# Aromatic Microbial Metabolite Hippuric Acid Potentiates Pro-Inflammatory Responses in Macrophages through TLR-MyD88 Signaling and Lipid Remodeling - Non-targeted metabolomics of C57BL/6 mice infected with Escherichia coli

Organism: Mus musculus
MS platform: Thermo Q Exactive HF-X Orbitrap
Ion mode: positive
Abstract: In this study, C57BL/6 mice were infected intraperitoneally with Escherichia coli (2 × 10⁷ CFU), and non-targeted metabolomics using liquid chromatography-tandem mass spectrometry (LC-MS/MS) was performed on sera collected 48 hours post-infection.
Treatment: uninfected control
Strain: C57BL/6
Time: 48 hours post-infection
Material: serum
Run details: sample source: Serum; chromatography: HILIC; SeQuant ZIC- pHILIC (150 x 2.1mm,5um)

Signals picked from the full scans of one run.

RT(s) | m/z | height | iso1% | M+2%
78 | 201.1280 | 9.8e5 | - | -
78 | 165.0915 | 9.6e5 | - | -
78 | 159.1173 | 9.6e5 | - | -
78 | 410.3273 | 9.5e5 | - | -
78 | 129.0702 | 9.5e5 | - | -
78 | 187.1123 | 8.8e5 | - | -
78 | 315.2325 | 8.4e5 | - | -
78 | 377.1965 | 8.1e5 | - | -
78 | 201.1643 | 8.0e5 | - | -
78 | 189.1643 | 7.9e5 | - | -
78 | 191.1072 | 7.9e5 | - | -
78 | 149.1329 | 7.9e5 | - | -
78 | 235.1699 | 7.5e5 | - | -
78 | 318.2436 | 7.2e5 | - | -
78 | 179.1436 | 6.2e5 | - | -
78 | 325.2169 | 6.1e5 | - | -
78 | 175.1123 | 6.1e5 | - | -
78 | 379.1759 | 6.1e5 | - | -
78 | 115.0546 | 5.8e5 | - | -
78 | 213.1644 | 5.7e5 | - | -
78 | 363.1810 | 5.6e5 | - | -
78 | 465.3584 | 5.3e5 | - | -
78 | 345.2431 | 5.2e5 | - | -
78 | 143.0860 | 5.0e5 | - | -
78 | 463.3427 | 4.8e5 | - | -
78 | 183.1174 | 4.6e5 | - | -
78 | 364.2854 | 4.4e5 | - | -
78 | 283.2638 | 4.4e5 | - | -
78 | 323.2587 | 4.3e5 | - | -
78 | 357.2794 | 4.2e5 | - | -
78 | 217.1594 | 4.2e5 | - | -
78 | 203.1800 | 4.2e5 | - | -
78 | 157.1017 | 4.2e5 | - | -
78 | 199.1488 | 4.1e5 | - | -
78 | 373.2746 | 4.0e5 | - | -
78 | 417.3009 | 4.0e5 | - | -
78 | 171.1172 | 4.0e5 | - | -
78 | 434.3274 | 3.9e5 | - | -
78 | 378.2655 | 3.8e5 | - | -
78 | 273.1854 | 3.8e5 | - | -
78 | 169.1017 | 3.8e5 | - | -
78 | 403.3214 | 3.7e5 | - | -
78 | 307.2638 | 3.7e5 | - | -
78 | 265.2168 | 3.6e5 | - | -
78 | 291.2326 | 3.6e5 | - | -
78 | 293.1392 | 3.2e5 | - | -
78 | 331.1909 | 3.2e5 | - | -
78 | 215.1437 | 3.2e5 | - | -
78 | 81.8068 | 3.2e5 | - | -
78 | 243.2114 | 2.8e5 | - | -
78 | 454.3533 | 2.8e5 | - | -
78 | 173.0967 | 2.8e5 | - | -
78 | 478.3538 | 2.8e5 | - | -
78 | 243.1750 | 2.8e5 | - | -
78 | 189.1279 | 2.6e5 | - | -
79 | 131.0859 | 2.2e6 | - | -
79 | 319.2274 | 2.2e6 | 23 | -
79 | 354.2646 | 1.9e6 | - | -
79 | 277.2169 | 1.9e6 | 18 | -
79 | 249.1855 | 1.7e6 | - | -
79 | 179.1072 | 1.6e6 | - | -
79 | 193.1229 | 1.6e6 | - | -
79 | 161.0966 | 1.4e6 | - | -
79 | 147.0809 | 1.3e6 | - | -
79 | 295.2274 | 1.1e6 | 22 | -
79 | 149.0966 | 9.8e5 | - | -
79 | 379.2123 | 9.5e5 | - | -
79 | 343.2254 | 9.5e5 | - | -
79 | 321.2431 | 9.2e5 | - | -
79 | 173.1330 | 8.9e5 | - | -
79 | 316.2854 | 8.8e5 | - | -
79 | 317.2118 | 8.2e5 | - | -
79 | 393.1915 | 7.9e5 | - | -
79 | 253.2168 | 6.9e5 | - | -
79 | 382.2958 | 6.6e5 | - | -
79 | 408.3117 | 6.1e5 | - | -
79 | 187.1487 | 5.5e5 | - | -
79 | 299.2014 | 5.4e5 | - | -
79 | 128.0624 | 5.4e5 | - | -
79 | 256.1912 | 5.3e5 | - | -
79 | 265.1957 | 5.1e5 | - | -
79 | 288.2540 | 4.8e5 | - | -
79 | 257.1906 | 4.7e5 | - | -
79 | 363.2537 | 4.7e5 | - | -
79 | 296.1864 | 4.5e5 | - | -
79 | 347.2586 | 4.2e5 | - | -
79 | 424.3065 | 4.0e5 | - | -
79 | 293.2117 | 3.7e5 | - | -
79 | 452.3379 | 3.6e5 | - | -
79 | 384.3115 | 3.5e5 | - | -
79 | 314.2696 | 3.4e5 | - | -
79 | 365.2694 | 3.2e5 | - | -
79 | 241.1956 | 3.1e5 | - | -
79 | 289.2168 | 3.0e5 | - | -
79 | 181.1592 | 2.9e5 | - | -
79 | 217.1957 | 2.9e5 | - | -
80 | 239.1647 | 4.2e6 | 16 | -
80 | 263.2012 | 2.0e6 | - | -
80 | 265.1804 | 1.6e6 | - | -
80 | 416.2287 | 1.0e6 | - | -
80 | 271.2273 | 8.8e5 | - | -
80 | 275.1691 | 7.2e5 | - | -
80 | 365.1966 | 6.5e5 | - | -
80 | 281.1753 | 6.3e5 | - | -
80 | 267.1960 | 5.8e5 | - | -
80 | 255.2324 | 4.5e5 | - | -
80 | 275.2012 | 4.3e5 | - | -
80 | 235.2063 | 4.2e5 | - | -
80 | 261.2219 | 4.0e5 | - | -
80 | 337.2379 | 4.0e5 | - | -
80 | 309.2066 | 3.7e5 | - | -
80 | 237.2219 | 3.3e5 | - | -
80 | 177.0915 | 3.3e5 | - | -
80 | 193.1593 | 3.2e5 | - | -
80 | 221.1906 | 3.1e5 | - | -
80 | 521.6581 | 3.1e5 | - | -
80 | 291.1961 | 2.7e5 | - | -
81 | 268.1549 | 3.3e6 | 13 | -
81 | 253.1441 | 3.0e6 | 14 | -
81 | 242.1756 | 2.0e6 | - | -
81 | 427.2653 | 1.3e6 | 99 | -
81 | 297.2432 | 1.1e6 | - | -
81 | 292.4436 | 9.8e5 | - | -
81 | 362.9875 | 8.5e5 | - | -
81 | 254.1756 | 7.2e5 | - | -
81 | 647.4601 | 6.3e5 | - | -
81 | 281.2118 | 3.4e5 | - | -
82 | 441.7888 | 6.4e6 | 48 | -
82 | 79.3842 | 4.5e6 | - | -
82 | 529.2557 | 4.3e6 | 27 | -
82 | 357.2153 | 4.2e6 | 38 | -
82 | 498.8047 | 3.3e6 | 61 | -
82 | 79.3849 | 3.2e6 | - | -
82 | 389.2545 | 2.9e6 | 62 | -
82 | 654.3334 | 2.7e6 | 36 | -
82 | 332.8723 | 2.7e6 | 79 | -
82 | 663.4552 | 2.6e6 | 48 | -
82 | 585.3182 | 2.5e6 | 35 | -
82 | 79.4956 | 2.0e6 | - | -
82 | 730.4650 | 1.9e6 | 32 | -
82 | 425.7756 | 1.6e6 | 57 | -
82 | 178.6155 | 1.5e6 | - | -
82 | 351.2439 | 1.5e6 | 20 | -
82 | 363.1921 | 1.4e6 | - | -
82 | 680.4814 | 1.4e6 | 48 | -
82 | 79.4963 | 1.4e6 | - | -
82 | 178.6180 | 1.3e6 | - | -
82 | 292.1928 | 1.1e6 | - | -
82 | 320.7009 | 8.9e5 | - | -
82 | 141.0663 | 8.0e5 | - | -
82 | 431.3165 | 7.5e5 | - | -
82 | 371.1020 | 7.4e5 | - | -
82 | 583.3782 | 6.8e5 | 85 | -
82 | 178.8663 | 6.7e5 | - | -
82 | 363.2382 | 6.6e5 | - | -
82 | 219.1749 | 6.4e5 | - | -
82 | 379.2286 | 6.3e5 | - | -
82 | 429.2368 | 6.1e5 | - | -
82 | 483.9820 | 5.9e5 | - | -
82 | 251.1283 | 5.9e5 | - | -
82 | 178.8688 | 5.8e5 | - | -
82 | 526.3623 | 5.4e5 | - | -
82 | 455.1823 | 5.4e5 | - | -
82 | 52.5760 | 5.2e5 | - | -
82 | 263.1648 | 5.1e5 | - | -
82 | 347.2222 | 4.9e5 | - | -
82 | 334.7302 | 4.5e5 | - | -
82 | 241.1804 | 4.3e5 | - | -
82 | 252.1599 | 3.2e5 | - | -
82 | 355.0706 | 3.1e5 | - | -
82 | 490.4025 | 3.0e5 | - | -
82 | 313.2379 | 2.5e5 | - | -
83 | 159.0769 | 6.6e6 | 6 | -
83 | 294.8617 | 5.1e6 | 48 | -
83 | 107.0495 | 2.6e6 | - | -
83 | 637.3067 | 1.9e6 | 41 | -
83 | 272.1862 | 1.6e6 | - | -
83 | 391.2850 | 1.6e6 | 32 | -
83 | 485.2909 | 1.6e6 | 27 | -
83 | 502.3173 | 1.6e6 | 31 | -
83 | 259.1699 | 1.1e6 | - | -
83 | 372.2207 | 8.7e5 | - | -
83 | 297.0831 | 7.8e5 | - | -
83 | 228.1600 | 6.1e5 | - | -
83 | 263.6849 | 6.0e5 | - | -
83 | 463.8021 | 3.6e5 | - | -
83 | 269.2480 | 3.5e5 | - | -
83 | 427.2526 | 3.4e5 | - | -
85 | 255.1597 | 5.8e6 | 11 | -
85 | 384.7728 | 3.7e6 | 56 | -
85 | 181.0864 | 2.8e6 | - | -
85 | 256.8511 | 2.5e6 | 54 | -
85 | 599.3916 | 1.7e6 | 31 | -
85 | 451.3192 | 1.5e6 | 27 | -
85 | 430.2445 | 1.3e6 | 23 | 24
85 | 223.0642 | 1.3e6 | - | -
85 | 322.2126 | 1.2e6 | 38 | -
85 | 337.2743 | 1.1e6 | - | -
85 | 338.3423 | 9.4e5 | - | -
85 | 266.1870 | 9.0e5 | - | -
